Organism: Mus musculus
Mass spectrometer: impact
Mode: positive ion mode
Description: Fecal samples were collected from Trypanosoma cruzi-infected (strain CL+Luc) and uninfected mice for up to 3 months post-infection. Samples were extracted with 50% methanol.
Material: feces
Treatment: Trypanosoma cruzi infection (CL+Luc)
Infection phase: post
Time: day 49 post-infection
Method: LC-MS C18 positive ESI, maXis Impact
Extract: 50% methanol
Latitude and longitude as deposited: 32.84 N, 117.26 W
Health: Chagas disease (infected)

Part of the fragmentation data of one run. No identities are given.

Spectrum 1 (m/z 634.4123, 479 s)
| m/z | rel. int. |
|---|---|
| 79.070 | 1 |
| 87.050 | 1 |
| 99.087 | 1 |
| 103.044 | 2 |
| 108.091 | 1 |
| 115.082 | 1 |
| 117.096 | 3 |
| 157.109 | 1 |
| 157.129 | 1 |
| 161.086 | 1 |
| 175.135 | 3 |
| 176.141 | 1 |
| 186.127 | 1 |
| 233.176 | 1 |
| 313.198 | 1 |
| 317.162 | 1 |
| 331.215 | 1 |
| 371.245 | 1 |
| 375.204 | 2 |
| 389.254 | 1 |
| 433.245 | 2 |
| 491.279 | 2 |
| 505.333 | 1 |
| 549.325 | 1 |
| 598.398 | 1 |
| 605.404 | 3 |
| 605.908 | 1 |
| 606.422 | 1 |
| 607.366 | 1 |
| 608.369 | 1 |
| 631.423 | 1 |
| 634.411 | 100 |

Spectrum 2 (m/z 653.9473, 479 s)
| m/z | rel. int. |
|---|---|
| 87.048 | 18 |
| 99.083 | 26 |
| 103.045 | 56 |
| 115.083 | 27 |
| 117.095 | 96 |
| 157.109 | 26 |
| 157.127 | 43 |
| 175.136 | 100 |
| 186.131 | 22 |
| 197.116 | 19 |
| 205.111 | 46 |
| 233.179 | 36 |
| 285.133 | 21 |
| 291.222 | 18 |
| 313.200 | 40 |
| 331.215 | 35 |
| 361.184 | 57 |
| 371.250 | 32 |
| 389.252 | 49 |
| 419.227 | 56 |
| 420.223 | 17 |
| 447.299 | 27 |
| 477.270 | 41 |
| 535.310 | 48 |
| 593.341 | 35 |
| 596.072 | 16 |
| 627.422 | 71 |
| 627.933 | 41 |
| 649.942 | 17 |
| 650.433 | 64 |
| 650.938 | 22 |
| 651.396 | 56 |
| 652.396 | 26 |

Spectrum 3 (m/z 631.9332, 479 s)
| m/z | rel. int. |
|---|---|
| 87.049 | 18 |
| 99.085 | 30 |
| 103.044 | 30 |
| 108.092 | 26 |
| 115.080 | 26 |
| 117.095 | 100 |
| 137.111 | 20 |
| 157.115 | 27 |
| 161.085 | 19 |
| 175.137 | 60 |
| 186.127 | 23 |
| 219.128 | 17 |
| 233.179 | 16 |
| 255.160 | 17 |
| 313.200 | 31 |
| 317.161 | 23 |
| 331.216 | 19 |
| 371.244 | 17 |
| 375.199 | 34 |
| 389.253 | 33 |
| 415.227 | 18 |
| 433.243 | 64 |
| 491.283 | 39 |
| 549.321 | 35 |
| 550.320 | 15 |
| 598.900 | 18 |
| 605.370 | 15 |
| 605.415 | 47 |
| 605.909 | 29 |
| 606.726 | 15 |
| 607.359 | 28 |
| 628.421 | 23 |
| 628.907 | 15 |
| 629.438 | 22 |
| 630.374 | 17 |

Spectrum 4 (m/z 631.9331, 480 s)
| m/z | rel. int. |
|---|---|
| 87.049 | 29 |
| 99.085 | 30 |
| 103.044 | 52 |
| 115.084 | 28 |
| 117.096 | 100 |
| 157.108 | 43 |
| 157.124 | 48 |
| 175.136 | 84 |
| 233.182 | 49 |
| 313.198 | 33 |
| 317.156 | 26 |
| 331.212 | 30 |
| 357.189 | 19 |
| 375.201 | 83 |
| 429.286 | 25 |
| 433.244 | 56 |
| 447.297 | 22 |
| 491.279 | 35 |
| 492.289 | 27 |
| 505.337 | 19 |
| 549.324 | 53 |
| 550.309 | 30 |
| 576.715 | 24 |
| 605.417 | 47 |
| 605.910 | 46 |
| 606.425 | 29 |
| 607.368 | 56 |
| 628.426 | 58 |
| 628.901 | 29 |
| 629.399 | 25 |
| 630.374 | 38 |

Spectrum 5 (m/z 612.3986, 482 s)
| m/z | rel. int. |
|---|---|
| 87.051 | 1 |
| 117.059 | 2 |
| 117.096 | 4 |
| 157.127 | 1 |
| 175.140 | 2 |
| 176.141 | 1 |
| 279.236 | 2 |
| 331.218 | 1 |
| 371.248 | 1 |
| 389.214 | 1 |
| 389.247 | 1 |
| 447.252 | 1 |
| 447.289 | 2 |
| 552.048 | 1 |
| 552.367 | 1 |
| 563.339 | 2 |
| 576.382 | 2 |
| 583.393 | 4 |
| 583.896 | 4 |
| 584.398 | 1 |
| 612.398 | 100 |

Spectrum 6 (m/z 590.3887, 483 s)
| m/z | rel. int. |
|---|---|
| 87.048 | 6 |
| 115.082 | 6 |
| 117.095 | 13 |
| 131.074 | 19 |
| 132.108 | 5 |
| 157.112 | 8 |
| 175.139 | 10 |
| 532.688 | 6 |
| 554.371 | 23 |
| 554.875 | 28 |
| 555.370 | 6 |
| 587.388 | 11 |
| 590.383 | 100 |

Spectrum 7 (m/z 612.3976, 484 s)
| m/z | rel. int. |
|---|---|
| 99.086 | 2 |
| 115.082 | 1 |
| 117.061 | 1 |
| 117.096 | 4 |
| 175.138 | 2 |
| 233.180 | 2 |
| 255.164 | 1 |
| 279.229 | 1 |
| 313.205 | 1 |
| 335.170 | 1 |
| 371.246 | 1 |
| 389.217 | 2 |
| 389.265 | 1 |
| 390.216 | 1 |
| 447.263 | 3 |
| 448.260 | 1 |
| 487.320 | 1 |
| 505.302 | 2 |
| 552.706 | 1 |
| 563.347 | 2 |
| 564.343 | 1 |
| 583.398 | 3 |
| 583.894 | 2 |
| 584.401 | 1 |
| 584.895 | 1 |
| 610.345 | 1 |
| 612.398 | 100 |

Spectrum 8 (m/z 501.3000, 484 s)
| m/z | rel. int. |
|---|---|
| 481.332 | 3 |
| 498.370 | 4 |
| 499.342 | 100 |
| 501.301 | 94 |

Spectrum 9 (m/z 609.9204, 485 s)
| m/z | rel. int. |
|---|---|
| 117.059 | 29 |
| 117.096 | 100 |
| 131.076 | 21 |
| 157.126 | 36 |
| 175.136 | 80 |
| 233.142 | 21 |
| 233.178 | 36 |
| 255.165 | 26 |
| 279.234 | 27 |
| 313.206 | 26 |
| 325.209 | 40 |
| 326.219 | 42 |
| 331.172 | 32 |
| 331.215 | 38 |
| 389.220 | 56 |
| 390.227 | 45 |
| 447.264 | 37 |
| 447.297 | 43 |
| 448.262 | 23 |
| 505.308 | 38 |
| 563.350 | 33 |
| 583.401 | 81 |
| 583.892 | 72 |
| 606.408 | 74 |
| 607.359 | 23 |

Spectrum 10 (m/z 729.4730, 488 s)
| m/z | rel. int. |
|---|---|
| 87.048 | 2 |
| 99.084 | 1 |
| 103.043 | 1 |
| 108.091 | 1 |
| 115.082 | 1 |
| 117.095 | 5 |
| 131.074 | 2 |
| 133.092 | 2 |
| 157.108 | 4 |
| 157.127 | 2 |
| 158.080 | 2 |
| 175.136 | 5 |
| 186.128 | 2 |
| 187.099 | 1 |
| 233.182 | 3 |
| 235.119 | 1 |
| 244.167 | 1 |
| 313.204 | 1 |
| 314.207 | 1 |
| 331.211 | 2 |
| 333.153 | 2 |
| 371.242 | 1 |
| 389.255 | 2 |
| 391.196 | 2 |
| 447.296 | 2 |
| 449.237 | 2 |
| 505.336 | 1 |
| 507.272 | 2 |
| 563.373 | 1 |
| 565.315 | 2 |
| 623.361 | 2 |
| 681.402 | 2 |
| 700.464 | 1 |
| 700.969 | 1 |
| 729.471 | 100 |

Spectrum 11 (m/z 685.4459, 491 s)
| m/z | rel. int. |
|---|---|
| 87.047 | 1 |
| 99.085 | 1 |
| 103.044 | 1 |
| 108.090 | 1 |
| 115.077 | 1 |
| 117.096 | 5 |
| 131.075 | 1 |
| 147.070 | 1 |
| 157.108 | 4 |
| 175.137 | 4 |
| 186.129 | 2 |
| 205.112 | 1 |
| 215.152 | 1 |
| 233.177 | 3 |
| 255.160 | 1 |
| 273.183 | 1 |
| 303.147 | 1 |
| 313.201 | 1 |
| 331.213 | 1 |
| 361.185 | 2 |
| 389.257 | 3 |
| 419.222 | 2 |
| 447.295 | 2 |
| 477.270 | 3 |
| 478.267 | 1 |
| 505.333 | 1 |
| 535.316 | 2 |
| 563.376 | 1 |
| 593.351 | 3 |
| 594.365 | 1 |
| 649.443 | 1 |
| 651.397 | 2 |
| 656.446 | 2 |
| 656.943 | 1 |
| 685.445 | 100 |

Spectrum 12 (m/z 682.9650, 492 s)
| m/z | rel. int. |
|---|---|
| 87.050 | 18 |
| 99.086 | 25 |
| 103.045 | 35 |
| 115.079 | 15 |
| 117.095 | 58 |
| 147.068 | 11 |
| 157.112 | 23 |
| 157.126 | 30 |
| 175.137 | 44 |
| 186.129 | 21 |
| 205.105 | 14 |
| 233.178 | 30 |
| 313.209 | 12 |
| 331.210 | 13 |
| 361.187 | 15 |
| 371.244 | 12 |
| 389.250 | 27 |
| 445.276 | 10 |
| 447.290 | 20 |
| 477.264 | 25 |
| 535.307 | 22 |
| 536.307 | 10 |
| 563.376 | 11 |
| 593.356 | 14 |
| 621.419 | 12 |
| 651.394 | 19 |
| 656.447 | 17 |
| 656.946 | 15 |
| 657.448 | 12 |
| 678.954 | 15 |
| 679.459 | 100 |
| 679.966 | 41 |
| 680.461 | 26 |
| 680.516 | 15 |

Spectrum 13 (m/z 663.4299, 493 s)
| m/z | rel. int. |
|---|---|
| 59.055 | 1 |
| 81.038 | 1 |
| 99.087 | 1 |
| 103.045 | 2 |
| 117.095 | 5 |
| 133.088 | 1 |
| 157.125 | 2 |
| 161.085 | 2 |
| 175.135 | 4 |
| 233.181 | 2 |
| 255.162 | 1 |
| 291.227 | 1 |
| 313.200 | 2 |
| 317.161 | 1 |
| 375.203 | 2 |
| 389.252 | 2 |
| 429.288 | 1 |
| 433.247 | 3 |
| 447.295 | 2 |
| 448.297 | 1 |
| 491.290 | 2 |
| 505.345 | 1 |
| 549.326 | 2 |
| 550.329 | 1 |
| 563.380 | 1 |
| 607.373 | 2 |
| 634.434 | 2 |
| 634.930 | 2 |
| 660.069 | 1 |
| 660.429 | 2 |
| 661.373 | 1 |
| 661.425 | 1 |
| 661.461 | 1 |
| 663.432 | 100 |

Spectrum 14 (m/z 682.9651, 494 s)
| m/z | rel. int. |
|---|---|
| 87.049 | 25 |
| 99.086 | 12 |
| 115.078 | 14 |
| 117.095 | 72 |
| 133.091 | 15 |
| 147.066 | 14 |
| 157.105 | 12 |
| 175.137 | 37 |
| 177.121 | 17 |
| 186.130 | 11 |
| 205.111 | 20 |
| 233.179 | 17 |
| 255.161 | 14 |
| 303.156 | 13 |
| 389.247 | 25 |
| 419.224 | 22 |
| 477.264 | 12 |
| 535.311 | 20 |
| 625.402 | 19 |
| 625.750 | 16 |
| 651.396 | 33 |
| 656.437 | 13 |
| 656.964 | 14 |
| 679.459 | 100 |
| 679.962 | 52 |
| 680.416 | 12 |
| 680.470 | 30 |
| 681.456 | 12 |

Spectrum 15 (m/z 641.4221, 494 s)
| m/z | rel. int. |
|---|---|
| 99.086 | 2 |
| 103.044 | 1 |
| 117.061 | 1 |
| 117.096 | 4 |
| 131.075 | 2 |
| 157.106 | 1 |
| 157.127 | 2 |
| 175.135 | 5 |
| 186.124 | 1 |
| 215.148 | 1 |
| 233.179 | 2 |
| 277.221 | 1 |
| 313.204 | 2 |
| 325.213 | 1 |
| 331.175 | 2 |
| 371.243 | 2 |
| 389.214 | 2 |
| 389.252 | 2 |
| 429.278 | 1 |
| 447.260 | 2 |
| 447.289 | 2 |
| 505.305 | 2 |
| 563.345 | 1 |
| 581.376 | 2 |
| 581.713 | 3 |
| 605.407 | 1 |
| 612.412 | 3 |
| 612.920 | 2 |
| 613.425 | 1 |
| 621.382 | 2 |
| 641.418 | 100 |

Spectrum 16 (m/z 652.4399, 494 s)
| m/z | rel. int. |
|---|---|
| 103.043 | 19 |
| 117.095 | 29 |
| 131.075 | 20 |
| 151.080 | 14 |
| 157.126 | 25 |
| 175.138 | 31 |
| 233.177 | 18 |
| 234.183 | 15 |
| 337.272 | 100 |
| 338.277 | 22 |
| 375.202 | 24 |
| 433.242 | 18 |
| 434.248 | 18 |
| 491.285 | 28 |
| 563.376 | 14 |
| 596.395 | 15 |
| 596.726 | 29 |
| 607.361 | 18 |
| 619.413 | 23 |
| 648.911 | 30 |
| 649.417 | 54 |
| 649.483 | 14 |
| 649.909 | 28 |
| 650.080 | 17 |
| 650.410 | 31 |

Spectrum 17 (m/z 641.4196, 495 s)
| m/z | rel. int. |
|---|---|
| 81.036 | 1 |
| 87.050 | 1 |
| 99.085 | 1 |
| 108.089 | 1 |
| 115.081 | 1 |
| 117.059 | 1 |
| 117.096 | 3 |
| 137.134 | 1 |
| 157.107 | 2 |
| 157.129 | 1 |
| 175.137 | 3 |
| 233.179 | 2 |
| 313.198 | 1 |
| 331.169 | 1 |
| 331.208 | 1 |
| 371.208 | 1 |
| 389.217 | 3 |
| 389.252 | 2 |
| 430.290 | 1 |
| 447.257 | 2 |
| 447.294 | 2 |
| 505.301 | 2 |
| 506.340 | 1 |
| 563.345 | 2 |
| 564.350 | 1 |
| 581.385 | 1 |
| 581.719 | 1 |
| 586.051 | 1 |
| 605.902 | 1 |
| 612.417 | 5 |
| 612.921 | 3 |
| 613.415 | 2 |
| 621.389 | 2 |
| 641.419 | 100 |

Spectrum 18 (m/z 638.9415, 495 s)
| m/z | rel. int. |
|---|---|
| 87.049 | 26 |
| 99.085 | 32 |
| 108.092 | 19 |
| 115.079 | 28 |
| 117.059 | 45 |
| 117.096 | 100 |
| 157.104 | 18 |
| 157.125 | 34 |
| 175.137 | 45 |
| 176.140 | 15 |
| 186.129 | 23 |
| 233.176 | 17 |
| 291.217 | 15 |
| 313.163 | 19 |
| 313.200 | 30 |
| 331.209 | 28 |
| 389.215 | 37 |
| 390.221 | 17 |
| 445.253 | 17 |
| 447.259 | 46 |
| 447.305 | 21 |
| 448.264 | 16 |
| 505.303 | 29 |
| 506.304 | 15 |
| 563.338 | 50 |
| 581.384 | 39 |
| 612.412 | 66 |
| 612.922 | 41 |
| 613.418 | 32 |
| 621.377 | 42 |
| 622.392 | 17 |
| 635.386 | 19 |
| 635.737 | 29 |
| 636.069 | 16 |
| 636.403 | 22 |
| 637.390 | 20 |

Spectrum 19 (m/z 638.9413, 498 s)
| m/z | rel. int. |
|---|---|
| 81.037 | 10 |
| 87.050 | 17 |
| 99.085 | 14 |
| 115.080 | 18 |
| 117.059 | 29 |
| 117.095 | 56 |
| 133.089 | 21 |
| 147.119 | 13 |
| 157.127 | 12 |
| 175.137 | 43 |
| 233.181 | 11 |
| 313.201 | 26 |
| 331.177 | 32 |
| 331.211 | 15 |
| 337.030 | 27 |
| 371.239 | 12 |
| 389.215 | 54 |
| 389.254 | 33 |
| 390.220 | 12 |
| 393.093 | 23 |
| 429.243 | 11 |
| 447.260 | 34 |
| 505.304 | 37 |
| 525.185 | 17 |
| 563.341 | 21 |
| 581.245 | 27 |
| 605.410 | 11 |
| 612.416 | 100 |
| 612.915 | 83 |
| 613.418 | 40 |
| 613.923 | 11 |
| 621.395 | 15 |
| 621.417 | 15 |
| 635.428 | 38 |
| 635.734 | 20 |
| 636.064 | 12 |

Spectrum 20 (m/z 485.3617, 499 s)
| m/z | rel. int. |
|---|---|
| 483.381 | 20 |
| 485.362 | 100 |

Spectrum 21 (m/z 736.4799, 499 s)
| m/z | rel. int. |
|---|---|
| 87.049 | 1 |
| 99.084 | 2 |
| 103.043 | 3 |
| 115.081 | 1 |
| 117.096 | 6 |
| 157.107 | 2 |
| 175.137 | 5 |
| 176.140 | 1 |
| 186.126 | 1 |
| 215.148 | 1 |
| 233.178 | 3 |
| 244.169 | 1 |
| 291.218 | 1 |
| 313.202 | 2 |
| 331.210 | 2 |
| 335.256 | 3 |
| 337.270 | 2 |
| 347.166 | 1 |
| 389.255 | 3 |
| 405.209 | 2 |
| 429.284 | 1 |
| 447.297 | 3 |
| 448.298 | 1 |
| 463.249 | 2 |
| 505.335 | 2 |
| 506.342 | 1 |
| 521.297 | 2 |
| 563.375 | 1 |
| 579.324 | 1 |
| 621.424 | 1 |
| 637.383 | 2 |
| 695.416 | 3 |
| 696.436 | 1 |
| 736.479 | 100 |

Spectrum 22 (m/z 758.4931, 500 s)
| m/z | rel. int. |
|---|---|
| 81.036 | 1 |
| 87.049 | 2 |
| 99.085 | 3 |
| 103.043 | 2 |
| 115.081 | 1 |
| 117.096 | 7 |
| 133.090 | 1 |
| 157.110 | 2 |
| 157.125 | 3 |
| 158.080 | 1 |
| 175.138 | 6 |
| 186.128 | 2 |
| 187.099 | 1 |
| 215.150 | 1 |
| 233.176 | 3 |
| 244.168 | 1 |
| 273.192 | 1 |
| 313.203 | 1 |
| 331.212 | 1 |
| 333.154 | 1 |
| 389.252 | 3 |
| 390.255 | 1 |
| 391.192 | 1 |
| 429.283 | 1 |
| 447.296 | 3 |
| 449.240 | 2 |
| 505.334 | 2 |
| 507.278 | 2 |
| 565.330 | 2 |
| 623.361 | 2 |
| 625.373 | 1 |
| 681.401 | 4 |
| 682.409 | 1 |
| 739.444 | 2 |
| 740.445 | 2 |
| 758.493 | 100 |

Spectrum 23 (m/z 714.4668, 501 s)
| m/z | rel. int. |
|---|---|
| 81.036 | 1 |
| 87.050 | 1 |
| 99.085 | 2 |
| 103.043 | 2 |
| 115.080 | 2 |
| 117.096 | 6 |
| 131.074 | 1 |
| 147.068 | 1 |
| 157.108 | 2 |
| 157.126 | 1 |
| 175.136 | 5 |
| 186.128 | 2 |
| 205.109 | 1 |
| 215.150 | 1 |
| 233.180 | 3 |
| 291.221 | 1 |
| 313.202 | 1 |
| 331.209 | 1 |
| 361.187 | 2 |
| 371.248 | 1 |
| 389.254 | 2 |
| 419.226 | 3 |
| 447.295 | 3 |
| 477.269 | 2 |
| 505.338 | 1 |
| 535.310 | 2 |
| 536.311 | 1 |
| 563.383 | 1 |
| 593.351 | 3 |
| 621.420 | 1 |
| 651.393 | 3 |
| 685.465 | 1 |
| 709.433 | 3 |
| 710.441 | 1 |
| 714.465 | 100 |

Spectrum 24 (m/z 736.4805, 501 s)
| m/z | rel. int. |
|---|---|
| 81.037 | 1 |
| 87.051 | 1 |
| 99.086 | 2 |
| 103.043 | 2 |
| 115.081 | 1 |
| 117.096 | 8 |
| 131.073 | 1 |
| 133.089 | 1 |
| 157.108 | 4 |
| 175.136 | 4 |
| 186.128 | 4 |
| 233.178 | 3 |
| 255.162 | 1 |
| 313.196 | 1 |
| 331.209 | 1 |
| 335.259 | 2 |
| 337.275 | 2 |
| 347.170 | 2 |
| 371.244 | 2 |
| 389.253 | 3 |
| 405.211 | 2 |
| 429.286 | 1 |
| 447.290 | 2 |
| 463.250 | 2 |
| 505.332 | 2 |
| 521.290 | 2 |
| 563.378 | 1 |
| 579.342 | 3 |
| 621.412 | 1 |
| 637.384 | 3 |
| 678.782 | 1 |
| 695.419 | 3 |
| 696.421 | 1 |
| 707.483 | 1 |
| 736.478 | 100 |

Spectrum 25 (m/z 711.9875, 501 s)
| m/z | rel. int. |
|---|---|
| 87.049 | 14 |
| 99.084 | 23 |
| 103.045 | 47 |
| 115.079 | 49 |
| 117.095 | 87 |
| 147.073 | 13 |
| 157.109 | 28 |
| 157.126 | 24 |
| 175.137 | 100 |
| 176.139 | 15 |
| 186.128 | 39 |
| 205.110 | 17 |
| 215.145 | 19 |
| 233.178 | 58 |
| 313.200 | 20 |
| 331.214 | 15 |
| 361.185 | 42 |
| 371.244 | 21 |
| 389.251 | 39 |
| 419.226 | 44 |
| 429.288 | 12 |
| 447.294 | 38 |
| 477.269 | 30 |
| 505.330 | 23 |
| 535.312 | 21 |
| 593.350 | 27 |
| 594.348 | 14 |
| 651.397 | 53 |
| 652.398 | 13 |
| 685.469 | 28 |
| 685.960 | 27 |
| 686.474 | 13 |
| 708.461 | 37 |
| 708.980 | 27 |
| 709.432 | 27 |
| 710.436 | 23 |

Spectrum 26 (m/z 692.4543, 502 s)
| m/z | rel. int. |
|---|---|
| 99.085 | 2 |
| 103.044 | 2 |
| 108.090 | 1 |
| 115.081 | 1 |
| 117.094 | 4 |
| 157.108 | 2 |
| 157.128 | 2 |
| 161.085 | 1 |
| 175.137 | 3 |
| 176.140 | 1 |
| 186.128 | 2 |
| 233.178 | 2 |
| 244.168 | 1 |
| 255.156 | 1 |
| 313.201 | 1 |
| 331.213 | 1 |
| 371.250 | 1 |
| 375.201 | 1 |
| 389.257 | 2 |
| 429.283 | 1 |
| 433.241 | 3 |
| 447.298 | 2 |
| 491.286 | 2 |
| 505.337 | 1 |
| 545.373 | 1 |
| 549.324 | 2 |
| 550.330 | 1 |
| 607.368 | 2 |
| 621.415 | 1 |
| 663.455 | 2 |
| 663.952 | 1 |
| 664.454 | 1 |
| 665.408 | 2 |
| 666.405 | 1 |
| 689.446 | 1 |
| 692.453 | 100 |

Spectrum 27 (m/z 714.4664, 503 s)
| m/z | rel. int. |
|---|---|
| 81.038 | 1 |
| 87.049 | 1 |
| 99.086 | 1 |
| 103.044 | 2 |
| 115.079 | 1 |
| 117.096 | 6 |
| 118.098 | 1 |
| 131.073 | 1 |
| 147.069 | 1 |
| 157.106 | 1 |
| 157.125 | 2 |
| 172.093 | 1 |
| 175.137 | 4 |
| 176.142 | 1 |
| 177.119 | 1 |
| 186.128 | 1 |
| 205.112 | 1 |
| 233.178 | 2 |
| 303.149 | 1 |
| 313.201 | 2 |
| 331.213 | 2 |
| 361.187 | 3 |
| 371.244 | 1 |
| 389.250 | 2 |
| 419.228 | 2 |
| 447.294 | 3 |
| 477.268 | 3 |
| 505.333 | 1 |
| 535.306 | 2 |
| 593.354 | 2 |
| 594.353 | 1 |
| 651.392 | 2 |
| 685.461 | 1 |
| 709.434 | 3 |
| 710.434 | 1 |
| 714.465 | 100 |

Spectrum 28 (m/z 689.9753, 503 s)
| m/z | rel. int. |
|---|---|
| 89.066 | 16 |
| 99.086 | 43 |
| 103.043 | 35 |
| 108.091 | 16 |
| 117.097 | 100 |
| 157.108 | 29 |
| 157.127 | 43 |
| 161.085 | 26 |
| 175.135 | 84 |
| 186.123 | 14 |
| 233.178 | 48 |
| 291.217 | 16 |
| 313.201 | 16 |
| 331.214 | 24 |
| 375.200 | 25 |
| 389.253 | 38 |
| 390.257 | 15 |
| 433.244 | 36 |
| 434.251 | 15 |
| 447.292 | 22 |
| 491.278 | 33 |
| 492.287 | 17 |
| 505.340 | 24 |
| 549.326 | 40 |
| 550.323 | 14 |
| 607.368 | 30 |
| 608.365 | 16 |
| 630.404 | 17 |
| 634.761 | 17 |
| 663.455 | 49 |
| 663.960 | 17 |
| 664.449 | 16 |
| 665.406 | 32 |
| 686.449 | 29 |
| 686.977 | 21 |

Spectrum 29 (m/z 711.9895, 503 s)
| m/z | rel. int. |
|---|---|
| 99.086 | 15 |
| 103.042 | 14 |
| 115.081 | 31 |
| 117.095 | 75 |
| 131.072 | 14 |
| 157.106 | 25 |
| 157.130 | 25 |
| 175.137 | 100 |
| 186.125 | 23 |
| 201.115 | 15 |
| 205.112 | 16 |
| 215.154 | 13 |
| 233.177 | 59 |
| 291.220 | 24 |
| 313.206 | 13 |
| 331.214 | 16 |
| 389.254 | 29 |
| 419.224 | 33 |
| 447.294 | 27 |
| 477.275 | 28 |
| 505.338 | 16 |
| 535.306 | 25 |
| 593.354 | 25 |
| 649.773 | 17 |
| 651.401 | 30 |
| 654.433 | 17 |
| 685.467 | 14 |
| 685.962 | 15 |
| 707.983 | 17 |
| 708.475 | 58 |
| 708.789 | 60 |
| 708.985 | 30 |
| 709.125 | 73 |
| 709.454 | 59 |
| 710.134 | 20 |
| 710.442 | 25 |

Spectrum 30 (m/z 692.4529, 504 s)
| m/z | rel. int. |
|---|---|
| 87.050 | 2 |
| 99.087 | 2 |
| 103.044 | 3 |
| 117.095 | 6 |
| 118.099 | 1 |
| 157.107 | 2 |
| 157.124 | 1 |
| 161.088 | 2 |
| 175.136 | 5 |
| 186.128 | 3 |
| 233.178 | 4 |
| 255.163 | 1 |
| 313.202 | 1 |
| 331.214 | 2 |
| 371.243 | 2 |
| 375.202 | 3 |
| 389.253 | 2 |
| 429.284 | 1 |
| 433.242 | 3 |
| 447.296 | 2 |
| 448.288 | 1 |
| 491.282 | 3 |
| 549.317 | 2 |
| 550.336 | 1 |
| 563.381 | 1 |
| 564.390 | 1 |
| 607.366 | 3 |
| 608.369 | 1 |
| 630.420 | 1 |
| 634.742 | 1 |
| 663.452 | 1 |
| 665.420 | 2 |
| 666.413 | 2 |
| 689.433 | 2 |
| 690.452 | 1 |
| 692.453 | 100 |
